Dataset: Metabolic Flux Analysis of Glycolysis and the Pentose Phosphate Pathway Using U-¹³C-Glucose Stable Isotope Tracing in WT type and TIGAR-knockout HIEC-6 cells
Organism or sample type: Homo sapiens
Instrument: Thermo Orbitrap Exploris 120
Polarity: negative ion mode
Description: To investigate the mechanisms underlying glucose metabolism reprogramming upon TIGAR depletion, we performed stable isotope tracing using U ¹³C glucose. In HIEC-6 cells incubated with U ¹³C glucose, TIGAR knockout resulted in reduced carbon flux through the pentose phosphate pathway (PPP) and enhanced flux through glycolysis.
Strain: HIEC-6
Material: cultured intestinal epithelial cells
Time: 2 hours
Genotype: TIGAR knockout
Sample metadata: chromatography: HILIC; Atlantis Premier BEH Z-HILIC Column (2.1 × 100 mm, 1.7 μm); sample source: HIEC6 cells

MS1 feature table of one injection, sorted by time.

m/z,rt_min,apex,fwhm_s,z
261.0526,4.46,3.8e5,1,-
189.9656,4.46,3.6e5,3,-
250.9846,4.46,3.6e5,2,-
85.0043,4.46,3.3e5,6,-
499.0511,4.46,2.6e5,2,-
581.0542,4.46,2.6e5,2,-
298.1297,4.46,2.3e5,3,-
335.0449,4.46,2.0e5,2,-
663.0573,4.46,1.9e5,2,-
146.9659,4.46,1.8e5,4,-
272.8832,4.47,3.6e5,2,-
232.9247,4.47,2.5e5,2,-
249.9867,4.47,2.4e5,2,-
208.9740,4.47,2.3e5,2,-
314.9302,4.47,2.0e5,2,-
128.0546,4.47,6.8e5,1,-
236.9528,4.47,3.4e5,3,-
179.0561,4.47,2.7e5,5,-
259.0911,4.47,2.2e5,2,-
256.0915,4.47,2.1e5,2,-
488.0849,4.47,1.9e5,1,-
167.0438,4.48,1.5e6,1,-
88.0404,4.48,1.2e6,2,-
332.0898,4.48,1.1e6,2,1
203.0205,4.48,7.0e5,6,-
487.1782,4.48,6.4e5,1,1
257.0755,4.48,3.0e5,1,-
269.0878,4.48,2.6e5,2,-
428.0639,4.48,1.9e5,1,-
555.0771,4.48,1.8e5,2,-
100.9336,4.48,1.3e6,1,-
249.0468,4.48,4.8e5,6,-
413.0530,4.48,3.9e5,2,-
251.0633,4.48,3.1e5,2,-
331.0499,4.48,2.9e5,2,-
295.1023,4.48,2.5e5,4,-
258.9871,4.48,2.5e5,2,-
253.0864,4.48,2.4e5,3,-
406.0820,4.48,2.1e5,1,-
656.1362,4.48,2.0e5,1,-
574.1333,4.48,1.7e5,1,-
322.1133,4.49,1.1e6,5,-
315.1172,4.49,9.7e5,4,1
182.9866,4.49,7.4e5,1,-
357.0769,4.49,2.0e5,1,-
146.0589,4.49,1.4e6,2,1
671.1970,4.49,2.7e5,3,-
429.0536,4.49,2.0e5,3,-
72.0091,4.49,1.9e5,5,-
244.9740,4.50,1.3e6,4,1
201.0710,4.50,9.0e5,4,1
494.1173,4.50,8.7e5,2,1
99.9258,4.50,5.0e5,3,-
228.0683,4.50,4.5e5,5,-
330.0242,4.50,3.5e5,2,-
164.9762,4.50,3.1e5,2,-
981.2716,4.50,2.5e5,2,-
253.9874,4.50,2.1e5,2,-
98.9391,4.50,2.0e5,2,-
539.1225,4.50,1.9e5,3,-
78.2786,4.50,1.7e5,2,-
182.9867,4.50,1.6e6,1,-
314.1103,4.50,1.5e6,4,-
817.2662,4.50,1.4e6,2,1
84.0455,4.50,1.3e6,3,-
563.1671,4.50,1.3e6,3,1
731.2181,4.50,9.6e5,2,1
985.3168,4.50,8.4e5,2,1
348.0485,4.50,8.2e5,3,1
347.0506,4.50,7.7e5,2,1
99.9496,4.50,7.3e5,2,-
262.0005,4.50,6.6e5,4,1
899.2689,4.50,5.7e5,2,1
493.1199,4.50,5.6e5,2,-
98.0247,4.50,3.1e5,4,-
662.1694,4.50,3.0e5,2,-
132.9235,4.50,2.6e5,2,-
237.0914,4.50,2.5e5,5,-
661.1711,4.50,2.5e5,2,-
200.9973,4.50,2.4e5,2,-
829.2220,4.50,2.1e5,2,-
830.2212,4.50,2.1e5,2,-
183.9869,4.50,2.0e5,2,-
115.9208,4.51,1.8e6,1,-
243.9761,4.51,1.4e6,4,1
203.0866,4.51,1.3e6,4,-
395.1160,4.51,1.3e6,3,1
82.0298,4.51,5.1e5,3,-
813.2212,4.51,4.5e5,3,1
99.0564,4.51,3.8e5,3,-
199.9863,4.51,3.7e5,4,-
101.9338,4.51,3.4e5,2,-
261.0027,4.51,3.4e5,5,-
329.0869,4.51,3.2e5,4,-
155.0656,4.51,2.5e5,4,-
839.2472,4.51,2.4e5,2,-
86.0247,4.51,2.4e5,2,-
134.8947,4.51,2.4e5,6,-
753.1999,4.51,2.1e5,3,-
112.9225,4.51,1.7e5,3,-
516.0997,4.51,1.7e5,2,-
125.0357,4.51,9.4e5,3,-
503.1458,4.51,2.8e5,3,-
477.1191,4.52,7.0e5,4,-
645.1701,4.52,6.6e5,4,1
895.2237,4.52,2.0e5,4,-
97.0407,4.52,1.8e5,3,-
331.0219,4.52,1.7e5,3,-
160.9361,4.52,1.2e6,1,-
727.1733,4.52,3.6e5,2,1
809.1761,4.52,2.5e5,2,-
167.0438,4.53,1.7e6,2,-
559.1222,4.53,4.5e5,5,1
641.1251,4.53,3.4e5,2,1
499.1010,4.53,3.2e5,3,-
335.0950,4.53,2.9e5,4,-
585.1489,4.53,2.5e5,3,-
667.1520,4.53,2.4e5,4,-
417.0979,4.53,2.2e5,4,-
117.9287,4.53,9.6e5,7,-
723.1285,4.53,2.6e5,2,-
581.1040,4.53,2.5e5,2,-
159.9392,4.53,8.3e5,5,1
413.0530,4.53,4.9e5,4,1
309.0681,4.53,4.1e5,6,-
251.0052,4.54,6.2e5,1,-
98.9491,4.54,6.2e5,1,-
118.9183,4.54,5.9e5,1,-
391.0711,4.54,4.1e5,4,1
495.0562,4.54,3.6e5,3,1
331.0500,4.54,3.2e5,4,-
205.0175,4.54,2.8e5,6,-
577.0593,4.54,2.7e5,2,-
637.0804,4.54,2.6e5,3,1
100.9461,4.54,2.3e5,1,-
196.9942,4.54,2.1e5,1,-
114.9341,4.54,6.4e5,3,-
473.0741,4.54,3.6e5,3,-
160.9359,4.55,1.4e6,1,-
555.0772,4.55,3.1e5,4,-
167.0438,4.55,8.5e5,1,-
172.9579,4.55,4.9e5,2,-
272.8832,4.56,9.8e5,2,-
192.9114,4.56,5.4e5,2,-
142.9250,4.56,3.7e5,4,-
196.9026,4.56,2.6e5,2,1
273.8830,4.56,2.0e5,2,-
218.9422,4.56,1.7e5,2,-
236.9528,4.56,9.3e5,2,-
176.8953,4.56,4.3e5,3,-
399.9797,4.56,3.8e5,4,-
314.9302,4.56,3.7e5,2,1
480.9851,4.56,2.8e5,3,-
656.9965,4.56,2.2e5,2,1
232.9247,4.56,2.0e5,3,-
237.9528,4.56,2.0e5,2,-
398.9819,4.56,2.0e5,4,-
305.0231,4.57,1.5e6,4,1
195.9058,4.57,1.4e6,3,-
154.9474,4.57,1.1e6,3,-
387.0261,4.57,9.6e5,4,1
159.9392,4.57,9.6e5,3,-
114.9341,4.57,9.5e5,3,-
172.9579,4.57,5.9e5,2,-
114.9493,4.57,5.7e5,8,-
469.0292,4.57,5.1e5,3,1
481.9828,4.57,5.0e5,4,-
551.0325,4.57,4.4e5,3,1
99.9258,4.57,4.2e5,5,-
238.9128,4.57,3.9e5,4,-
633.0354,4.57,3.3e5,3,1
161.9356,4.57,2.3e5,7,-
410.9873,4.57,2.1e5,3,-
316.9789,4.57,1.9e5,5,-
223.0200,4.57,1.1e6,6,-
574.9934,4.57,2.1e5,2,-
178.9838,4.57,1.9e5,3,-
89.0244,4.58,5.7e5,4,-
317.9768,4.58,4.8e5,5,-
173.0931,4.58,4.4e5,1,-
156.9446,4.58,2.3e5,7,-
283.2643,4.58,2.0e5,77,1
167.0438,4.58,7.5e5,2,-
481.0082,4.58,3.8e5,3,1
128.0353,4.59,1.2e6,2,-
399.0050,4.59,3.3e5,4,-
168.0430,4.59,3.3e5,1,-
563.0111,4.59,3.0e5,2,-
480.1228,4.59,7.0e5,3,1
109.0408,4.59,6.8e5,2,-
562.1259,4.59,4.0e5,4,1
644.1289,4.59,2.2e5,3,-
286.1021,4.60,1.5e6,3,1
171.0064,4.60,9.3e5,2,-
209.1547,4.60,5.7e5,5,1
255.2330,4.60,4.5e5,82,-
113.0356,4.60,4.1e5,1,-
656.1078,4.60,2.5e5,3,-
216.0990,4.60,2.5e5,2,-
324.0831,4.60,2.3e5,3,-
195.0510,4.60,1.7e6,4,-
402.1646,4.60,1.6e6,2,1
89.0244,4.60,7.8e5,3,-
164.0387,4.60,6.2e5,3,-
375.1538,4.60,5.2e5,2,1
92.0345,4.60,3.1e5,7,-
72.0091,4.60,2.6e5,2,-
293.1757,4.60,2.6e5,4,-
243.0769,4.60,2.6e5,2,-
259.0910,4.60,2.5e5,3,-
319.1269,4.60,2.5e5,2,-
135.0299,4.60,2.4e5,4,-
119.0170,4.60,2.3e5,6,-
197.0220,4.60,2.2e5,3,-
178.0721,4.60,2.0e5,3,-
108.0294,4.60,1.7e5,4,-
152.9958,4.61,1.0e6,2,-
655.2226,4.61,9.5e5,2,1
168.0431,4.61,7.2e5,2,-
830.3224,4.61,4.8e5,2,1
257.0431,4.61,3.8e5,2,-
319.0912,4.61,3.0e5,2,-
292.0722,4.61,2.9e5,3,-
165.0404,4.61,2.9e5,3,-
433.0552,4.61,2.7e5,3,-
374.0313,4.61,2.0e5,3,-
398.1197,4.61,1.8e6,3,1
131.0462,4.61,1.6e6,2,1
573.2195,4.61,1.6e6,2,1
378.1517,4.61,8.5e5,3,1
737.2258,4.61,8.4e5,3,1
78.9590,4.61,6.7e5,3,-
175.0724,4.61,5.9e5,1,-
113.0357,4.61,5.9e5,2,-
245.0900,4.61,5.5e5,3,-
299.0970,4.61,5.3e5,2,-
912.3253,4.61,5.0e5,2,1
160.9362,4.61,4.8e5,1,-
819.2291,4.61,3.3e5,3,-
253.0094,4.61,3.0e5,3,-
299.1017,4.61,3.0e5,3,-
120.0316,4.61,2.8e5,36,-
994.3282,4.61,2.6e5,2,1
388.1490,4.61,2.4e5,2,-
428.1091,4.61,2.4e5,2,-
492.0787,4.61,2.4e5,3,1
78.9582,4.61,2.1e5,2,-
256.0955,4.61,2.0e5,2,-
595.2015,4.61,1.9e5,2,-
738.1111,4.61,1.7e5,3,-
203.0231,4.61,1.7e5,5,-
359.0185,4.61,1.7e5,2,-
228.0642,4.62,2.8e5,2,-
244.1666,4.62,2.6e5,2,-
114.0197,4.62,2.2e5,3,-
574.1048,4.62,2.1e5,2,-
271.0009,4.62,5.0e5,45,1
253.1445,4.62,2.8e5,5,-
186.0383,4.63,9.1e5,1,-
189.0128,4.63,5.7e5,1,-
291.0633,4.63,2.9e5,3,-
258.0707,4.63,1.5e6,3,1
144.0278,4.63,3.6e5,4,-
607.1474,4.63,1.7e5,2,-
160.9362,4.63,5.0e5,1,-
526.0296,4.63,2.0e5,2,-
525.1442,4.63,1.9e5,1,-
298.0310,4.64,1.7e5,2,-
72.0091,4.64,1.1e6,4,-
281.0868,4.64,9.3e5,4,1
122.0724,4.64,3.4e5,4,-
293.0868,4.64,1.8e5,3,-
234.0700,4.65,7.4e5,3,-
117.9287,4.65,7.3e5,1,-
232.0571,4.65,3.8e5,3,-
107.0454,4.65,3.2e5,3,-
201.0493,4.65,2.9e5,3,-
134.8947,4.65,5.7e5,1,-
446.1515,4.65,4.9e5,3,1
265.9954,4.65,4.7e5,3,-
264.9976,4.65,3.7e5,2,-
522.0905,4.65,2.3e5,2,-
371.0380,4.65,2.0e5,3,-
219.9761,4.66,4.2e5,4,1
144.9441,4.66,3.7e5,4,-
395.0659,4.66,2.2e5,3,-
160.9355,4.66,8.9e5,1,-
220.9740,4.66,4.6e5,4,-
100.9336,4.66,4.2e5,4,-
477.0691,4.66,2.9e5,3,1
176.8952,4.66,1.8e5,1,-
217.0637,4.66,1.8e5,2,-
96.9696,4.66,1.7e5,5,-
268.0415,4.67,2.7e5,5,-
559.0721,4.67,2.1e5,3,-
514.0506,4.67,2.1e5,5,-
161.9939,4.67,5.3e5,4,-
186.0384,4.68,1.7e6,4,-
159.9392,4.68,4.9e5,5,-
115.9207,4.68,2.8e5,4,1
160.9358,4.68,8.3e5,2,-
432.0476,4.68,3.0e5,5,-
350.0444,4.68,2.9e5,5,1
465.9853,4.68,1.7e5,4,-
114.9341,4.69,7.3e5,3,-
266.9090,4.69,1.7e5,5,-
117.9287,4.69,1.6e6,3,-
218.9422,4.70,1.7e5,5,-
186.0384,4.70,1.3e6,3,-
99.9258,4.70,4.5e5,12,-
196.9026,4.70,2.2e5,5,-
272.8832,4.71,8.8e5,4,-
114.9341,4.71,7.9e5,5,-
176.8953,4.71,5.0e5,4,-
273.8831,4.71,2.2e5,4,-
203.0230,4.71,1.8e5,8,-
168.9894,4.71,4.9e5,5,-
161.0455,4.71,3.7e5,1,-
82.9541,4.72,3.6e5,1,-
242.9602,4.72,2.0e5,2,-
278.9814,4.72,1.5e6,2,1
201.0255,4.72,9.8e5,8,-
215.0328,4.72,6.0e5,2,1
239.0773,4.72,5.2e5,2,1
161.0455,4.72,4.2e5,2,-
134.8947,4.73,1.7e6,2,-
159.9392,4.73,4.5e5,2,-
284.9195,4.73,1.7e5,5,-
308.0988,4.73,2.1e5,3,-
180.0778,4.74,5.4e5,1,-
82.9541,4.74,1.2e6,1,-
118.9183,4.74,1.1e6,1,-
322.0424,4.74,8.5e5,1,-
191.9838,4.74,6.6e5,6,-
84.9512,4.74,4.3e5,1,-
100.9461,4.74,3.4e5,1,-
343.1234,4.75,1.1e6,3,1
199.0917,4.75,9.0e5,2,1
127.0513,4.75,8.6e5,2,-
566.0931,4.75,2.0e5,4,-
143.9156,4.75,1.8e5,6,-
217.0964,4.75,1.1e6,2,1
238.0809,4.75,5.9e5,3,1
274.0576,4.75,4.2e5,3,1
402.0870,4.75,2.8e5,3,1
701.1964,4.75,1.8e5,3,1
626.1146,4.75,1.8e5,3,-
117.9288,4.76,1.3e6,1,-
384.1719,4.76,1.2e6,2,1
87.0563,4.76,8.2e5,2,-
180.0778,4.76,7.5e5,1,1
199.0724,4.76,4.7e5,2,1
320.0840,4.76,3.9e5,3,-
380.1050,4.76,3.8e5,3,1
484.0899,4.76,3.2e5,4,1
460.1548,4.76,2.9e5,2,1
544.1113,4.76,2.9e5,3,1
558.2151,4.76,2.7e5,3,1
619.1933,4.76,2.7e5,2,1
497.0436,4.76,2.1e5,3,-
332.0398,4.76,1.4e6,4,1
317.0240,4.76,7.8e5,2,1
314.0298,4.76,6.2e5,2,1
462.1082,4.76,3.9e5,3,1
537.1903,4.76,3.7e5,2,1
333.0376,4.76,2.9e5,3,1
356.0167,4.76,2.1e5,3,-
172.1091,4.77,1.5e6,3,-
159.9392,4.77,5.9e5,4,1
238.9128,4.77,2.6e5,12,-
117.9287,4.78,1.7e6,3,-
104.0353,4.78,6.3e5,1,-
135.8948,4.78,3.4e5,4,-
160.9355,4.78,7.0e5,3,-
192.9114,4.78,6.8e5,2,-
190.9860,4.78,2.4e5,10,-
280.1038,4.81,3.7e5,3,1
399.9796,4.81,3.2e5,22,-
176.8953,4.82,6.7e5,3,-
469.0292,4.82,3.2e5,15,-
551.0323,4.82,2.6e5,16,1
633.0353,4.82,1.9e5,12,-
237.9528,4.82,1.7e5,20,-
236.9528,4.82,1.1e6,24,-
168.9894,4.82,4.7e5,4,-
114.9341,4.82,7.6e5,7,-
160.9361,4.82,3.7e5,1,-
410.9873,4.82,1.9e5,14,-
117.9287,4.83,1.6e6,7,-
192.9114,4.83,8.9e5,4,-
253.0864,4.83,3.9e5,3,1
177.9031,4.83,2.6e5,11,-
176.8953,4.83,6.9e5,3,-
335.0895,4.83,2.1e5,2,-
209.0601,4.84,2.0e5,2,-
136.8920,4.85,7.0e5,2,-
168.9894,4.86,4.6e5,2,-
316.9789,4.86,2.1e5,31,-
203.0230,4.86,1.9e5,3,-
238.9688,4.86,2.7e5,38,-
